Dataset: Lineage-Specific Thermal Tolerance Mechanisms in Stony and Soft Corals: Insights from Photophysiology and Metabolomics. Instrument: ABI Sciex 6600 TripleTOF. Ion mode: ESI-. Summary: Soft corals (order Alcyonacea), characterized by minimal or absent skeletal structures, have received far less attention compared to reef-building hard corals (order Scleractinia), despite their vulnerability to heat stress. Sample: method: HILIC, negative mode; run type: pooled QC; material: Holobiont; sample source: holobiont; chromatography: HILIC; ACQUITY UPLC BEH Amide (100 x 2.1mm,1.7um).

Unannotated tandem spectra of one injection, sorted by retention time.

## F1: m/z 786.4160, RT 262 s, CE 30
176.091 10
201.023 100
318.107 45

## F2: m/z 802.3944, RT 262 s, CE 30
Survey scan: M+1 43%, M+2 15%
217.002 100
334.075 23

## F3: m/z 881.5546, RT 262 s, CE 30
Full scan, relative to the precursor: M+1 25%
60.992 4
176.092 27
177.098 21
178.072 100
179.070 61
295.137 14
295.158 41
295.176 9
295.187 14

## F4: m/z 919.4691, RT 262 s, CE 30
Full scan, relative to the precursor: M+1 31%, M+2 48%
217.002 100
334.082 35
568.221 4

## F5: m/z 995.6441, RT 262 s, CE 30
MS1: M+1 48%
176.091 54
293.172 68
410.250 17
527.329 100
644.406 11

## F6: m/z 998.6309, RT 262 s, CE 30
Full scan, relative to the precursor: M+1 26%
176.088 28
178.073 83
178.099 17
179.065 28
293.176 60
294.170 36
295.152 100
296.160 57
410.239 8
412.232 25
527.347 67
529.312 62
529.334 57
530.293 48
530.325 72
646.395 21
647.391 42

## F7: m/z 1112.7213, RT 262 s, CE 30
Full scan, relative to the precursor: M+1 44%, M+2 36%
176.093 20
293.171 23
410.251 8
527.334 100
644.412 63
761.498 30
878.548 5

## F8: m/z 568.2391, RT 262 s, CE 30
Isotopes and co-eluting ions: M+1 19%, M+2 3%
217.004 100

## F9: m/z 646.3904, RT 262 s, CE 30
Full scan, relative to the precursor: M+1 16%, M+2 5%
60.993 9
134.080 7
176.090 31
177.094 9
178.071 100
178.094 15

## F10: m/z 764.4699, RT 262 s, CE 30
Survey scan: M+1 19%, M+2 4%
60.993 18
176.093 49
177.097 5
178.070 100
179.070 27
295.143 22
296.148 9

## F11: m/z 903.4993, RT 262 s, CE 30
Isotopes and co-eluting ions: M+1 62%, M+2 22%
201.026 100
318.102 78
435.156 19
552.260 21

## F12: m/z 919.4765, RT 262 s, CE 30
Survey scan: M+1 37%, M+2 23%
217.001 100
334.075 28
334.099 4
451.162 18

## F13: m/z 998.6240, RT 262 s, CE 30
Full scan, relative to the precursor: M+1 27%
59.014 10
176.090 15
177.094 17
178.070 100
179.072 38
294.179 11
295.149 83
296.157 8
412.212 6
413.226 6
527.345 7
529.308 97
529.341 25
530.295 32
530.329 90
646.429 24

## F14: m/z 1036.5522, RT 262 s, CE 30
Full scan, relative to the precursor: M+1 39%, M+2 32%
217.000 42
334.087 59
451.167 22
568.237 100
685.303 5
685.323 14

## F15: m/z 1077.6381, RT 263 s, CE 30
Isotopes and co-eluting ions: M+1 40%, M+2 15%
258.099 100
374.989 20
726.410 28
1017.602 50

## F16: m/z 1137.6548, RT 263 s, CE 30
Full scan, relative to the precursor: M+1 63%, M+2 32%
201.014 16
318.105 69
435.175 24
552.240 14
552.265 100
669.337 40
669.360 30
786.410 43
1017.581 49

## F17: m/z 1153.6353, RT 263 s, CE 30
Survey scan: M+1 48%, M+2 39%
217.000 3
334.072 24
334.089 18
451.160 5
552.253 15
568.241 100
685.307 96
685.329 79
802.387 6
802.408 55

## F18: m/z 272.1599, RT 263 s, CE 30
59.017 45
128.071 9
130.090 100
210.077 6

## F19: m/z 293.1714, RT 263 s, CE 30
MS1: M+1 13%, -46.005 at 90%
59.014 100

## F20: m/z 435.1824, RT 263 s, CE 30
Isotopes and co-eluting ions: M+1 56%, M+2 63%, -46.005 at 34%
201.021 100

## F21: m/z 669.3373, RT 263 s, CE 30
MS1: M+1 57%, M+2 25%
201.026 100

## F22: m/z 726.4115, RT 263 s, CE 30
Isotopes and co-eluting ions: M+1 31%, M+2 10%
141.016 74
374.985 100

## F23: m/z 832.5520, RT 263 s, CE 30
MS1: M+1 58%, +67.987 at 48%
130.082 14
247.154 14
247.165 100

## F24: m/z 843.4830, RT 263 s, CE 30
141.019 100
374.991 74

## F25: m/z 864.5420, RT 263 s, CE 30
162.079 100

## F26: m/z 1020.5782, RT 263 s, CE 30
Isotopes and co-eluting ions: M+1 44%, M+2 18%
201.024 100
318.106 90
435.183 18
552.269 98
669.327 34

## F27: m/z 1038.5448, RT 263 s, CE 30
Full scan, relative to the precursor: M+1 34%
217.005 29
335.081 8
391.129 4
391.141 18
391.159 13
451.156 19
508.215 100
526.249 20
625.269 6
625.299 47
687.327 17
742.361 60
742.413 12

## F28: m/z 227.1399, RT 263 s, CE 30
130.090 27
131.098 100

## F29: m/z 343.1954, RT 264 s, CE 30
59.013 65
130.089 84
157.044 17
201.015 15
201.024 100
281.134 23

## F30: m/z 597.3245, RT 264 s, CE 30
258.141 13
597.326 100

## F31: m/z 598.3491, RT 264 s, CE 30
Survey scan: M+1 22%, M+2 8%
130.086 100
247.173 64
258.141 58
259.154 65
299.192 23
483.242 20

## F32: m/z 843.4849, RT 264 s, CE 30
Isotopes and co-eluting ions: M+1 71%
141.018 100
258.094 14
374.994 96

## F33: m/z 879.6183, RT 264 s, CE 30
176.093 100
177.094 12
293.170 36
294.173 22
410.252 7
527.328 4

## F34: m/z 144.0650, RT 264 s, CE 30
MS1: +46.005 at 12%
82.028 100

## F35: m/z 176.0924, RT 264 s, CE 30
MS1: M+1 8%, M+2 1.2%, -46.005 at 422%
59.014 100

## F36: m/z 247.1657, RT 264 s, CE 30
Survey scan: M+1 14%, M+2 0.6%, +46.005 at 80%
130.088 100

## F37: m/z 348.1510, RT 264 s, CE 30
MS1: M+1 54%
130.095 100

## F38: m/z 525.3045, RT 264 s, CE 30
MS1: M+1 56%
525.305 100

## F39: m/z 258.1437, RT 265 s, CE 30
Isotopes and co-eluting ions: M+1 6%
59.014 100

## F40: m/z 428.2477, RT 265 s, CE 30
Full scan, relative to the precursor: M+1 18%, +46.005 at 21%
116.069 26
129.108 12
130.088 10
186.122 4
214.153 15
384.262 4
428.246 100
